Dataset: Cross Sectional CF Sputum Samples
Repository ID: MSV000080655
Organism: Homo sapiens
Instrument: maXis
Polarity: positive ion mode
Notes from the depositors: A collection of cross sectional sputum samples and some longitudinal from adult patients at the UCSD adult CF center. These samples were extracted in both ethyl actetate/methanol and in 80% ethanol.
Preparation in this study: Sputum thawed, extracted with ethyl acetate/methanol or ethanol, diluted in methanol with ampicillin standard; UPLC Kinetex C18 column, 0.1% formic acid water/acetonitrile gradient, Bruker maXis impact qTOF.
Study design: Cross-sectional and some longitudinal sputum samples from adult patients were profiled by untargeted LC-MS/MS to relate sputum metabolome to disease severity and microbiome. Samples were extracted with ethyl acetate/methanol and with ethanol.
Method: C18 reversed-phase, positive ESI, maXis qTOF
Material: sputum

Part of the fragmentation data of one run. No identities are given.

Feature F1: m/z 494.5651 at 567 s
High [> 50 %]: 494.564 | Low [≤ 15 %]: 90.978, 111.048, 164.118, 175.146, 197.081, 239.961, 242.288, 253.041, 257.047, 300.231, 343.234, 441.224, 492.399

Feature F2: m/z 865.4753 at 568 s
High [> 50 %]: 725.551 | Mid [15–50 %]: 184.073, 666.482, 667.486, 726.560, 727.569 | Low [≤ 15 %]: 104.106, 184.782, 220.106, 542.495, 543.498, 640.359, 668.492, 781.479

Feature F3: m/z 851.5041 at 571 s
High [> 50 %]: 184.073, 725.556 | Mid [15–50 %]: 666.486, 726.562, 795.491 | Low [≤ 15 %]: 85.099, 183.906, 432.293, 463.338, 646.618, 679.918, 728.549, 792.594, 807.993

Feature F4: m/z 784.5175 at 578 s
High [> 50 %]: 184.073, 725.555 | Mid [15–50 %]: 542.498, 666.479, 726.562, 782.576 | Low [≤ 15 %]: 164.011, 543.489, 581.513, 603.473, 667.486, 722.459, 727.554, 729.480

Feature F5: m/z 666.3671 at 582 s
High [> 50 %]: 621.310, 622.316 | Mid [15–50 %]: 271.205, 279.114, 335.181, 509.183, 565.242 | Low [≤ 15 %]: 215.144, 223.051, 433.151, 566.249, 621.368, 622.390, 623.305

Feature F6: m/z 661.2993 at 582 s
High [> 50 %]: 643.291 | Mid [15–50 %]: 271.202, 644.295, 659.261 | Low [≤ 15 %]: 149.121, 177.090, 185.069, 203.183, 211.776, 222.119, 453.123, 566.245, 621.306, 645.290

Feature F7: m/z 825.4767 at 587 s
High [> 50 %]: 184.073, 305.981, 768.491 | Mid [15–50 %]: 137.091, 146.984, 191.132, 207.127, 291.047, 525.165, 537.136, 649.472, 707.541, 769.494, 825.483

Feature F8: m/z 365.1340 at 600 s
High [> 50 %]: 58.032, 104.005, 110.069, 128.015, 159.084, 162.079, 169.010, 184.890, 211.151, 236.926, 296.198, 305.205 | Mid [15–50 %]: 142.997, 280.097

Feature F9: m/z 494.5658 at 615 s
High [> 50 %]: 494.568 | Mid [15–50 %]: 267.152, 272.297 | Low [≤ 15 %]: 122.100, 145.934, 151.133, 184.073, 185.887, 190.929, 309.104, 398.240, 443.977, 492.323, 492.914

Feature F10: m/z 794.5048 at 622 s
High [> 50 %]: 794.501 | Mid [15–50 %]: 164.007, 349.203, 542.494, 667.494, 755.498 | Low [≤ 15 %]: 146.978, 184.071, 326.092, 481.239, 666.475, 701.714, 725.554, 726.564

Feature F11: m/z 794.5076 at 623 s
High [> 50 %]: 794.512 | Mid [15–50 %]: 95.088, 101.072, 135.103, 140.086, 160.109, 184.072, 185.987, 203.178, 651.548, 657.534, 668.533, 725.552, 755.516

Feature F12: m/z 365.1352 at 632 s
High [> 50 %]: 105.031, 107.050, 130.068, 131.076, 184.890, 198.025, 204.114, 210.121, 305.139, 306.171, 347.241 | Mid [15–50 %]: 155.018, 165.010, 191.063

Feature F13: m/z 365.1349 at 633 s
High [> 50 %]: 90.094, 90.979, 99.040, 158.961, 162.999, 163.131, 183.189, 184.094, 191.063, 207.101, 261.133, 306.153, 363.184 | Mid [15–50 %]: 216.000

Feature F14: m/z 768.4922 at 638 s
High [> 50 %]: 768.491 | Mid [15–50 %]: 164.008, 184.072, 412.261, 627.533, 631.503, 729.480, 766.585 | Low [≤ 15 %]: 120.968, 216.919, 224.871, 609.518, 628.532, 631.570

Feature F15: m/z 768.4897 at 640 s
High [> 50 %]: 768.487 | Mid [15–50 %]: 120.967, 164.007, 167.978, 203.180, 623.480, 627.538, 631.506, 725.450, 729.501, 730.492 | Low [≤ 15 %]: 145.998, 147.120, 370.978

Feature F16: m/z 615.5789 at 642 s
High [> 50 %]: 615.581 | Mid [15–50 %]: 254.990, 300.311, 342.774, 352.966, 379.848, 413.041 | Low [≤ 15 %]: 163.164, 193.077, 205.109, 206.118, 501.286, 511.260, 587.251

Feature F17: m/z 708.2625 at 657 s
High [> 50 %]: 184.074, 667.235 | Mid [15–50 %]: 185.078, 668.243, 669.235 | Low [≤ 15 %]: 173.082, 282.311, 495.264, 551.324, 651.198, 670.237, 671.225, 685.242, 687.255

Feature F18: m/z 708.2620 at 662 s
High [> 50 %]: 667.240 | Mid [15–50 %]: 184.074, 668.242, 669.232 | Low [≤ 15 %]: 185.076, 226.951, 333.072, 435.117, 651.203, 653.214, 670.241, 685.248, 686.245, 708.258

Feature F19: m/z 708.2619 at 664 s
High [> 50 %]: 667.237, 668.240, 669.234 | Mid [15–50 %]: 184.073, 670.239 | Low [≤ 15 %]: 185.079, 333.063, 433.124, 651.209, 668.356, 671.212, 685.236, 687.244, 708.272

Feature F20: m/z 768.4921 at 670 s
High [> 50 %]: 768.489 | Mid [15–50 %]: 91.057, 145.997, 157.117, 164.010, 200.124, 455.753, 525.704, 627.522, 628.533, 631.505, 643.535, 729.491 | Low [≤ 15 %]: 90.975

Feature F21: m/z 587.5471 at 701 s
High [> 50 %]: 587.545 | Mid [15–50 %]: 226.951 | Low [≤ 15 %]: 104.003, 120.989, 137.986, 152.966, 165.171, 192.164, 216.925, 321.150, 360.202, 396.923, 446.173, 458.289

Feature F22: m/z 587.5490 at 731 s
High [> 50 %]: 587.547 | Mid [15–50 %]: 216.920 | Low [≤ 15 %]: 134.997, 147.019, 148.939, 158.968, 162.041, 190.025, 212.039, 216.944, 247.065, 254.932, 259.962, 459.320

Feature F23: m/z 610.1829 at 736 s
High [> 50 %]: 239.095, 285.007, 299.061, 355.069, 356.069 | Mid [15–50 %]: 167.056, 169.036, 216.915, 227.016, 241.089, 266.999, 357.064, 415.028, 437.316

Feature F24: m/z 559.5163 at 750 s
High [> 50 %]: 559.521 | Mid [15–50 %]: 90.978, 158.962, 163.015, 184.880, 206.891, 210.159, 216.921, 226.951 | Low [≤ 15 %]: 196.866, 201.016, 228.950, 298.017, 423.109

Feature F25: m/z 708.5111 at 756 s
High [> 50 %]: 551.328, 607.395, 663.454 | Mid [15–50 %]: 184.071, 216.920, 495.271, 496.253, 552.342, 608.394, 664.461 | Low [≤ 15 %]: 233.025, 255.987, 281.850, 639.508

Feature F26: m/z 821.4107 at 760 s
High [> 50 %]: 685.436, 686.439 | Mid [15–50 %]: 162.105, 163.100, 687.438, 703.451 | Low [≤ 15 %]: 120.081, 124.090, 155.152, 156.113, 158.156, 160.089, 492.411, 691.285

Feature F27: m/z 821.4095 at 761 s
High [> 50 %]: 685.436 | Mid [15–50 %]: 160.083, 162.115, 686.437, 687.436 | Low [≤ 15 %]: 156.112, 158.098, 161.104, 216.922, 226.951, 348.862, 458.885, 587.896, 609.412

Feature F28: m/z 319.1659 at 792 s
High [> 50 %]: 319.167 | Mid [15–50 %]: 213.113, 237.110 | Low [≤ 15 %]: 108.081, 148.076, 199.092, 212.104, 214.124, 223.091, 237.155, 238.116, 262.115, 278.139, 312.907

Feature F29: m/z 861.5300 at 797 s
High [> 50 %]: 725.552 | Mid [15–50 %]: 184.074, 226.952, 667.494, 726.563, 727.562, 794.498, 795.513, 796.529 | Low [≤ 15 %]: 197.994, 261.068, 398.081, 666.481, 688.105

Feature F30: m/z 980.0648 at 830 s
High [> 50 %]: 922.005 | Mid [15–50 %]: 923.012, 923.068, 924.004 | Low [≤ 15 %]: 125.032, 132.988, 260.879, 580.295, 675.776, 865.864, 886.689, 909.487, 922.149, 925.062
